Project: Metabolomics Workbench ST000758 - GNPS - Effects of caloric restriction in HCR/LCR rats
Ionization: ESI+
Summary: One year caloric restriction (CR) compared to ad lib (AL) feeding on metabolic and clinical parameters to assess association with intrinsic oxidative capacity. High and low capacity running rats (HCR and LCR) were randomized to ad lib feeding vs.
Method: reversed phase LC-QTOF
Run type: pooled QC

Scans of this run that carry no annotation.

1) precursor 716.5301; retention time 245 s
149.0227 [76]
177.0912 [92]
184.0702 [16]
279.1646 [47]
326.3418 [127]
367.3438 [17]
369.3497 [42]
391.2844 [195]
609.2759 [13]
663.4800 [34]
663.5047 [14]
681.4933 [17]
714.2543 [14]
716.5300 [999]

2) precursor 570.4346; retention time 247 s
133.0663 [41]
177.0904 [567]
371.2090 [147]
371.2311 [30]
383.3300 [50]
535.4725 [24]
553.4086 [59]
553.4827 [20]
570.4391 [999]

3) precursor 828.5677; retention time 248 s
184.0742 [129]
391.2837 [15]
413.2661 [16]
437.1940 [23]
438.2000 [29]
645.4753 [28]
658.4383 [19]
778.5470 [87]
792.5442 [34]
792.5779 [33]
792.6041 [31]
796.5478 [187]
810.5778 [360]
828.5665 [999]

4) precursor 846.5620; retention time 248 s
184.0737 [166]
810.5818 [26]
828.5549 [758]
846.5636 [999]

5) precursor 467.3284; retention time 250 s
123.1166 [67]
149.0214 [74]
175.0145 [110]
198.9744 [64]
231.0789 [161]
233.0496 [185]
355.1981 [413]
381.9623 [89]
391.2866 [90]
407.2548 [122]
411.2619 [999]
449.3822 [128]
467.3221 [98]

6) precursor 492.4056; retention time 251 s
100.1164 [43]
102.1282 [999]
251.0464 [40]
251.0562 [34]
307.1009 [53]
363.1588 [48]
363.1740 [212]
363.2023 [33]
419.2373 [258]
432.1059 [36]
475.2926 [367]
475.3300 [38]
492.4010 [430]

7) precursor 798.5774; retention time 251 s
149.0230 [211]
167.0334 [73]
184.0730 [127]
261.1480 [37]
279.1590 [77]
391.2841 [999]
780.5509 [584]

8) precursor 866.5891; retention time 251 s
184.0730 [92]
683.5102 [24]
807.5151 [38]
830.5659 [267]
848.5782 [402]
866.5836 [999]

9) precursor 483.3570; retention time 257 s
59.0627 [154]
245.1519 [57]
271.1649 [72]
275.0029 [48]
284.1784 [65]
285.1815 [57]
313.1890 [39]
341.2540 [92]
369.2358 [141]
369.2513 [115]
397.3146 [39]
409.2882 [59]
425.3055 [392]
483.3582 [999]

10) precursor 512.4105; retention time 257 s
57.0741 [35]
88.1129 [361]
229.1310 [41]
245.1484 [36]
313.1759 [75]
327.2029 [86]
341.2440 [175]
351.2573 [110]
369.2455 [429]
425.3043 [999]
425.3376 [34]
512.4094 [929]

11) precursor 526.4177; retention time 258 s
89.0576 [22]
102.1280 [95]
133.0639 [65]
133.0849 [33]
151.1418 [21]
177.0904 [483]
184.0670 [18]
327.1826 [196]
369.2454 [52]
425.2874 [18]
425.3046 [41]
526.4127 [999]

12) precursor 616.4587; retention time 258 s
59.0617 [31]
231.0840 [32]
243.2108 [47]
367.3351 [135]
369.3500 [999]
371.3619 [41]
385.3569 [63]
498.1501 [43]
557.1479 [55]
557.1777 [113]
581.3903 [31]
599.3401 [42]
616.4663 [647]

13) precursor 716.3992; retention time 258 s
119.0880 [335]
326.3410 [179]
369.3558 [474]
370.3685 [277]
391.2815 [356]
391.3092 [160]
656.3923 [461]
663.4833 [430]
663.5140 [348]
674.4255 [187]
681.5511 [235]
699.3729 [999]
699.4564 [190]
716.3972 [664]

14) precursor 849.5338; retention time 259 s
161.0955 [34]
163.1110 [52]
184.0728 [245]
185.0794 [32]
217.1575 [31]
219.1720 [94]
514.2128 [94]
590.2592 [41]
608.2644 [741]
664.3257 [246]
666.5333 [34]
720.3852 [125]
814.4943 [39]
831.5716 [999]

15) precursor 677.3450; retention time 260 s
59.0637 [67]
369.3587 [30]
616.1699 [35]
617.1760 [982]
677.3527 [999]

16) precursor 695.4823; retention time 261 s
219.1716 [42]
357.1935 [12]
580.5316 [79]
609.2590 [8]
635.1872 [31]
677.4891 [16]
693.2289 [16]
695.4856 [999]

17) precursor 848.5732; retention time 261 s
184.0733 [169]
830.5647 [880]
848.5740 [999]

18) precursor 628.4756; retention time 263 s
177.0903 [257]
355.0682 [82]
355.2099 [76]
367.3342 [35]
369.3517 [146]
371.0996 [92]
415.2357 [45]
439.3448 [53]
467.3559 [32]
467.3726 [42]
569.3556 [153]
569.3790 [51]
611.4326 [168]
628.4756 [999]

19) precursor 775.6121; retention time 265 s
184.0732 [214]
185.0759 [43]
757.5549 [999]

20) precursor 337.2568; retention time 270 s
98.9728 [94]
109.0986 [70]
111.1231 [57]
157.0096 [50]
157.0211 [84]
175.0281 [53]
216.9523 [79]
279.0833 [67]
279.0963 [172]
281.1248 [158]
281.1454 [113]
319.2556 [48]
319.3275 [72]
337.2547 [999]

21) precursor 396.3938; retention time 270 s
59.0627 [999]
71.0864 [30]
101.0597 [30]
149.0234 [329]
162.0919 [43]
338.3428 [101]
379.2145 [111]
396.3942 [390]

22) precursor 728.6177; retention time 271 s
149.0229 [328]
167.0340 [101]
261.1469 [46]
279.1587 [117]
391.2836 [999]

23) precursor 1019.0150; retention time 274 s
343.3479 [40]
344.3501 [999]
681.6832 [884]
1019.0220 [169]

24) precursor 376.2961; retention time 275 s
57.0735 [9]
161.0738 [15]
256.9664 [38]
267.2744 [73]
274.9745 [129]
295.2238 [51]
341.2978 [55]
359.3064 [23]
372.2598 [23]
374.2647 [92]
376.2932 [999]

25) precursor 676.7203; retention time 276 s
303.3053 [54]
304.3079 [56]
321.3155 [122]
322.3189 [112]
338.3423 [999]
339.3462 [980]

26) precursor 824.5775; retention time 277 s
184.0735 [202]
806.5684 [999]
824.5786 [590]

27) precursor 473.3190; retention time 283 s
147.0204 [106]
147.1169 [36]
165.0312 [40]
210.9908 [37]
229.0020 [42]
305.0350 [47]
305.1301 [31]
361.0976 [111]
361.1925 [89]
417.1594 [999]
417.2538 [61]
473.3171 [92]

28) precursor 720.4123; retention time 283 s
100.1127 [70]
184.0735 [11]
369.3435 [11]
385.1040 [8]
621.3092 [62]
660.2601 [9]
667.4968 [7]
678.2787 [15]
685.4891 [11]
718.0804 [8]
720.4111 [999]

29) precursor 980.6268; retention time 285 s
621.3115 [187]
622.3133 [36]
638.3287 [68]
643.2918 [999]
950.4331 [572]
950.9309 [208]
951.4427 [50]
971.9398 [37]
980.6190 [526]

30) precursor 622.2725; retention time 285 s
223.0515 [194]
224.0547 [99]
272.2088 [123]
279.1143 [174]
280.1179 [143]
335.1773 [139]
336.1806 [186]
434.1568 [101]
453.1222 [190]
454.1267 [311]
509.1850 [417]
510.1886 [999]
565.2485 [139]
566.2511 [769]

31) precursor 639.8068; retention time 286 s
223.0519 [113]
272.2091 [76]
279.1149 [103]
280.1183 [89]
335.1777 [91]
336.1814 [118]
453.1229 [119]
454.1267 [183]
509.1856 [273]
510.1885 [593]
565.2477 [102]
566.2509 [498]
622.3126 [999]
623.3211 [283]

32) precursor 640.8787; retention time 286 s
223.0513 [36]
454.1261 [47]
455.1287 [70]
510.1889 [132]
511.1912 [257]
512.1922 [32]
566.2513 [50]
567.2534 [200]
568.2563 [32]
622.3150 [30]
623.3165 [999]
624.3198 [241]

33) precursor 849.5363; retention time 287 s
163.1108 [32]
184.0728 [207]
219.1740 [175]
410.1659 [35]
466.2334 [56]
534.1858 [76]
590.2512 [60]
646.3124 [74]
814.5015 [47]
831.5706 [999]

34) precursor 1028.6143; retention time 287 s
509.1834 [52]
565.2474 [82]
621.3101 [999]
638.3369 [373]
1028.6133 [112]

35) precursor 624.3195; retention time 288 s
223.0522 [17]
280.1194 [22]
281.1209 [17]
336.1782 [18]
337.1827 [17]
369.3526 [22]
455.1302 [36]
456.1322 [31]
510.1899 [22]
511.1912 [102]
512.1935 [151]
567.2520 [37]
568.2578 [128]
624.3188 [999]

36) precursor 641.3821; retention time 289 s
455.1278 [38]
511.1920 [116]
512.1943 [166]
567.2514 [62]
568.2578 [166]
623.3166 [43]
624.3193 [999]

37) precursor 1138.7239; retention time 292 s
565.2460 [58]
621.3104 [999]
638.3368 [539]
1138.7217 [194]

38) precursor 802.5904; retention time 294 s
184.0730 [189]
369.3516 [60]
784.5845 [999]
802.5936 [617]

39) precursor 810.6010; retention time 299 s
184.0729 [161]
775.5652 [32]
792.5886 [631]
810.5925 [999]

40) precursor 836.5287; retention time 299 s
184.0726 [253]
777.4454 [92]
818.5715 [999]

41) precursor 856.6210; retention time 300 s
59.0629 [72]
184.0729 [549]
369.3575 [48]
673.5188 [115]
686.4839 [77]
780.5510 [680]
797.5181 [122]
798.5593 [779]
806.5656 [518]
820.5806 [51]
824.5727 [999]
838.5504 [65]
838.5912 [431]
838.6232 [64]

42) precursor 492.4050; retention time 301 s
60.0877 [48]
100.1092 [55]
102.1276 [999]
251.0441 [212]
307.1091 [205]
363.1722 [706]
419.2285 [80]
419.2406 [305]
475.2982 [668]
492.4073 [459]

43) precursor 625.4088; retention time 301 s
105.0712 [552]
241.1004 [135]
370.3578 [101]
383.3151 [68]
384.3355 [999]
385.3460 [240]
446.3776 [37]
548.1403 [82]
607.4147 [86]
608.4412 [387]

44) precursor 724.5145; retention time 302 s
100.1124 [54]
102.1297 [57]
293.2160 [43]
365.3191 [32]
369.3591 [56]
384.3373 [37]
397.2988 [74]
423.2303 [26]
605.4899 [61]
683.2354 [745]
685.4332 [43]
707.4149 [55]
707.5312 [44]
724.5179 [999]

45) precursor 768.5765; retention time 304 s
365.1950 [106]
367.3364 [313]
369.3502 [425]
383.3304 [988]
384.3363 [94]
589.4839 [49]
605.4811 [60]
697.5117 [187]
697.5408 [70]
715.5326 [264]
733.5048 [51]
733.5405 [542]
751.5449 [244]
768.5709 [999]

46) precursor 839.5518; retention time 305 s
184.0719 [187]
432.3475 [33]
437.2021 [44]
449.3326 [126]
656.4922 [92]
719.2659 [31]
779.5109 [62]
780.4946 [45]
786.5845 [44]
804.6068 [45]
821.5821 [999]

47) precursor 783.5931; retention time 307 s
184.0737 [327]
308.2956 [203]
368.3372 [98]
369.3531 [131]
370.3570 [95]
383.3311 [523]
384.3335 [646]
413.2682 [67]
730.5187 [63]
748.5072 [64]
748.5428 [135]
764.5351 [39]
765.5617 [999]
766.5320 [756]

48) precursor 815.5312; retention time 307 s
184.0730 [191]
219.1738 [418]
369.3496 [41]
383.3146 [42]
384.3298 [50]
413.2673 [164]
580.3235 [96]
658.3873 [63]
686.3862 [56]
755.5513 [39]
797.5813 [999]
798.5111 [206]
798.5449 [48]
809.6223 [40]

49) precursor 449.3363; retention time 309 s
59.0621 [962]
117.0112 [38]
161.1330 [29]
337.0244 [62]
393.0857 [265]
431.3551 [36]
449.3388 [999]

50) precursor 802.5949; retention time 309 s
184.0734 [206]
784.5831 [999]
802.5927 [390]

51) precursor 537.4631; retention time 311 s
59.0627 [284]
135.1183 [70]
147.0559 [98]
152.0388 [162]
229.1849 [122]
282.0440 [68]
282.0583 [68]
351.1998 [114]
360.1857 [384]
369.3531 [999]
416.0286 [62]
461.3867 [130]
461.4079 [130]
520.3734 [362]

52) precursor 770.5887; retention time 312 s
331.1883 [63]
349.2005 [148]
367.2104 [72]
367.3359 [749]
369.3510 [759]
370.3585 [42]
383.3307 [185]
384.3345 [65]
385.3450 [65]
699.5146 [48]
717.5420 [415]
735.5572 [556]
753.5560 [248]
770.5831 [999]

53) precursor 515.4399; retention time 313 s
59.0627 [903]
113.0964 [66]
120.0906 [68]
166.0628 [107]
171.1466 [290]
369.3534 [307]
383.3643 [163]
432.3607 [43]
455.3339 [148]
455.3558 [999]
498.4165 [46]
515.4380 [779]

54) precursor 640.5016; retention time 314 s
293.2110 [93]
313.2714 [99]
367.2470 [95]
369.3515 [999]
510.1815 [39]
511.1915 [56]
567.2574 [30]
605.4748 [475]
623.3098 [408]
623.4529 [44]
623.4899 [63]
640.4978 [219]

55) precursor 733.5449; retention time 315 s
184.0733 [75]
365.1974 [27]
367.3303 [18]
369.3528 [152]
370.3462 [24]
383.3301 [314]
384.3420 [34]
465.3470 [13]
677.2975 [109]
697.5240 [89]
698.5238 [27]
715.5084 [27]
716.5327 [56]
733.5439 [999]

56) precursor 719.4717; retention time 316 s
184.0740 [400]
219.1736 [999]
341.3026 [49]
370.3720 [66]
383.3297 [103]
384.3284 [59]
440.2270 [72]
496.2909 [169]
617.1745 [102]
701.5697 [70]
702.4408 [805]
702.4843 [77]
717.2525 [91]
719.4787 [871]

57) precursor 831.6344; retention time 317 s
184.0719 [158]
185.0751 [54]
219.1749 [64]
350.1677 [80]
568.3370 [42]
648.5189 [90]
772.4974 [30]
772.5177 [177]
786.5031 [435]
813.6089 [999]
814.5004 [33]
814.5796 [51]

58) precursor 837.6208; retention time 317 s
184.0728 [250]
185.0739 [35]
369.3564 [39]
777.4752 [116]
789.5037 [67]
808.5666 [58]
808.5942 [65]
819.5845 [999]
826.5901 [73]
834.9543 [43]

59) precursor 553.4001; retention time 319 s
135.1174 [36]
149.1306 [30]
161.1308 [42]
243.2221 [33]
369.3515 [999]
370.2567 [56]
372.0975 [59]
536.3663 [69]
536.3875 [114]
553.3933 [181]

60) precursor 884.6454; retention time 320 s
184.0751 [115]
808.5375 [43]
808.5850 [999]
822.4705 [44]
825.6530 [33]
826.5956 [805]
834.5798 [33]
849.5888 [33]
849.6215 [33]
866.5453 [45]
866.5935 [68]

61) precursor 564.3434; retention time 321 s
217.1624 [30]
219.1752 [650]
260.1659 [189]
263.1213 [22]
346.1770 [421]
367.3394 [25]
413.3306 [42]
546.5183 [24]
547.4103 [40]
564.3443 [999]

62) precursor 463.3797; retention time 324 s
177.0922 [123]
281.0461 [103]
284.1721 [139]
341.1826 [697]
342.1761 [114]
342.1879 [171]
417.3710 [126]
430.0913 [171]
433.2711 [193]
445.2824 [87]
445.3665 [130]
445.3781 [174]
446.3745 [348]
463.3747 [999]

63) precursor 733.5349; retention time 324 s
365.1927 [70]
366.3777 [30]
367.3786 [85]
368.3893 [40]
369.3469 [198]
383.3317 [367]
384.3322 [41]
677.2673 [27]
677.2994 [313]
679.5225 [37]
697.5261 [65]
715.5215 [141]
716.5167 [37]
733.5398 [999]

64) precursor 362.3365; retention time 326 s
109.0683 [36]
159.1313 [44]
163.0755 [59]
165.0808 [45]
172.9398 [46]
241.9907 [118]
258.9940 [131]
259.9955 [56]
291.1940 [245]
327.2486 [42]
327.3042 [63]
345.2244 [65]
345.3030 [65]
362.3417 [999]

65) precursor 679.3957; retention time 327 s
59.0628 [59]
149.0195 [5]
311.1109 [15]
311.1783 [7]
340.3589 [119]
369.3481 [16]
370.3571 [8]
619.4113 [7]
621.3334 [11]
621.3502 [41]
677.2438 [15]
677.2971 [11]
679.3895 [999]

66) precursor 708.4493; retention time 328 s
88.1130 [130]
184.0729 [31]
280.1191 [35]
337.1961 [22]
369.3506 [55]
453.1165 [20]
593.5104 [52]
621.3430 [81]
632.3234 [59]
660.3704 [30]
690.3699 [94]
690.5234 [25]
691.3699 [37]
708.4395 [999]

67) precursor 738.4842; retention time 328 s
88.1110 [53]
88.1184 [38]
293.2121 [255]
367.2585 [55]
369.3546 [41]
383.3275 [45]
411.3053 [147]
465.2854 [277]
605.4786 [305]
680.5166 [40]
685.5405 [50]
703.5115 [46]
721.5320 [166]
738.4829 [999]

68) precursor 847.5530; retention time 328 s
219.1755 [113]
401.1917 [35]
524.2744 [28]
552.3438 [102]
575.2620 [20]
630.3136 [25]
631.3301 [37]
743.4465 [35]
770.5016 [70]
774.4617 [26]
787.5249 [69]
788.5288 [18]
830.5557 [24]
847.5612 [999]

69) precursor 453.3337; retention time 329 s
88.1140 [29]
187.0358 [253]
435.3792 [41]
453.3330 [999]

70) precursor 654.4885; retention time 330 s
119.0860 [40]
120.0895 [41]
369.3566 [109]
383.3616 [47]
461.4359 [999]
485.4333 [35]
526.4457 [31]
527.4505 [37]
581.2153 [32]
581.2512 [74]
601.4476 [180]
637.3045 [128]
637.4849 [79]

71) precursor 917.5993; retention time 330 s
217.1542 [65]
219.1750 [285]
469.3665 [272]
470.3331 [72]
470.3672 [405]
470.3866 [105]
471.3723 [250]
524.2709 [158]
575.2612 [71]
631.3205 [135]
743.4366 [95]
770.5093 [65]
900.6016 [75]
917.6010 [999]

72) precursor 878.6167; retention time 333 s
184.0712 [266]
369.3548 [53]
415.2093 [321]
431.3528 [400]
432.2391 [222]
432.3537 [105]
601.5165 [999]
695.5384 [65]
818.5018 [75]
818.5515 [60]
819.5013 [77]
843.5621 [64]
860.6174 [995]
861.5506 [169]

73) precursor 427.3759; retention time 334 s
107.0857 [24]
139.1112 [161]
185.1148 [427]
203.1213 [108]
315.2502 [40]
397.2557 [121]
410.4026 [216]
410.4253 [92]
427.3719 [999]

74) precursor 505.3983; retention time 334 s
59.0626 [485]
59.0877 [15]
386.3662 [26]
470.3824 [252]
505.3997 [999]

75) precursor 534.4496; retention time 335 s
88.1141 [999]
207.1246 [91]
251.0482 [151]
365.3190 [61]
383.3289 [124]
419.2401 [130]
474.2738 [69]
475.2856 [173]
517.3398 [72]

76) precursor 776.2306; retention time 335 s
223.0639 [65]
266.9997 [39]
281.0510 [115]
297.0816 [66]
341.0196 [118]
355.0685 [383]
371.1018 [394]
429.0879 [212]
445.1198 [215]
503.1086 [142]
519.1396 [61]
593.4512 [46]
741.1957 [144]
776.2324 [999]

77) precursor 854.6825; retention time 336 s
149.0239 [64]
184.0729 [193]
279.1574 [37]
391.2847 [398]
429.3704 [103]
447.3478 [112]
836.6151 [999]
851.8674 [37]

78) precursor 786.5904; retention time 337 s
184.0731 [40]
347.1802 [31]
349.1913 [40]
365.2011 [38]
367.3325 [174]
369.3497 [575]
370.3497 [47]
383.2096 [53]
617.4980 [27]
733.5554 [89]
751.5434 [72]
768.5795 [79]
769.5605 [76]
786.5883 [999]

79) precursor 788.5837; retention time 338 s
184.0734 [262]
367.3384 [50]
369.3542 [84]
370.3588 [52]
371.3461 [29]
730.5387 [899]
731.5381 [36]
735.5316 [36]
753.5740 [59]
756.5396 [78]
770.5786 [87]
770.6101 [190]
788.5847 [999]

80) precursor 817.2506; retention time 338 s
179.1067 [333]
184.0721 [648]
219.1747 [877]
369.3543 [132]
370.3576 [149]
564.3455 [183]
582.3576 [131]
688.3992 [175]
730.5373 [999]
744.4674 [210]
798.6069 [219]
799.6072 [925]
800.5249 [448]
817.2613 [568]

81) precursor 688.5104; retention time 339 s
95.0831 [38]
149.0393 [48]
184.0779 [40]
243.2107 [61]
367.3326 [132]
369.3526 [385]
370.3575 [57]
371.3640 [114]
628.4848 [99]
653.4783 [101]
671.3990 [25]
688.5087 [999]

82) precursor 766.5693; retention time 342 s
184.0738 [137]
293.2105 [188]
369.3510 [467]
383.3318 [999]
384.3327 [81]
439.3418 [141]
493.3169 [235]
605.4849 [108]
625.5096 [108]
713.5191 [95]
713.5558 [101]
731.5090 [156]
731.5515 [151]
749.5328 [596]

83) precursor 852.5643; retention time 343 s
184.0725 [222]
834.5960 [999]

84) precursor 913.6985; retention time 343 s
184.0737 [111]
808.5854 [855]
826.5944 [999]
855.5660 [92]

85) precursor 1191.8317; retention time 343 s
219.1738 [202]
784.5280 [114]
801.5485 [999]

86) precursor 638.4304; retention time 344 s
88.1125 [90]
223.0514 [53]
335.1855 [35]
453.1207 [40]
509.1823 [202]
565.2491 [163]
621.3112 [999]
638.4351 [430]

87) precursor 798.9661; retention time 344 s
149.0237 [252]
167.0344 [101]
184.0734 [158]
261.1502 [63]
279.1565 [132]
369.3552 [71]
383.3253 [58]
391.2847 [999]
408.3062 [51]
591.4889 [69]
745.6001 [137]
763.5338 [52]
763.5547 [134]
780.5560 [429]

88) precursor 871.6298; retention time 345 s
88.0759 [36]
88.1132 [241]
184.0728 [35]
220.1810 [13]
412.4161 [9]
756.5004 [23]
756.5367 [12]
756.5616 [67]
784.5934 [24]
811.5562 [24]
836.6387 [49]
854.5873 [12]
871.6376 [999]

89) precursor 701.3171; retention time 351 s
184.0733 [999]
339.2957 [48]
369.3557 [375]
370.3710 [75]
623.4456 [65]
666.5147 [145]
666.5386 [224]
666.5582 [101]
683.5394 [272]

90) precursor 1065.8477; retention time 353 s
184.0732 [167]
542.4871 [30]
666.4692 [62]
666.4882 [29]
667.5004 [32]
703.5741 [939]
704.5890 [56]
704.6209 [28]
725.5541 [714]
726.5572 [44]
806.1136 [33]
1065.8453 [999]

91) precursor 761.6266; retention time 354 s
184.0731 [228]
703.5739 [999]
761.6196 [152]
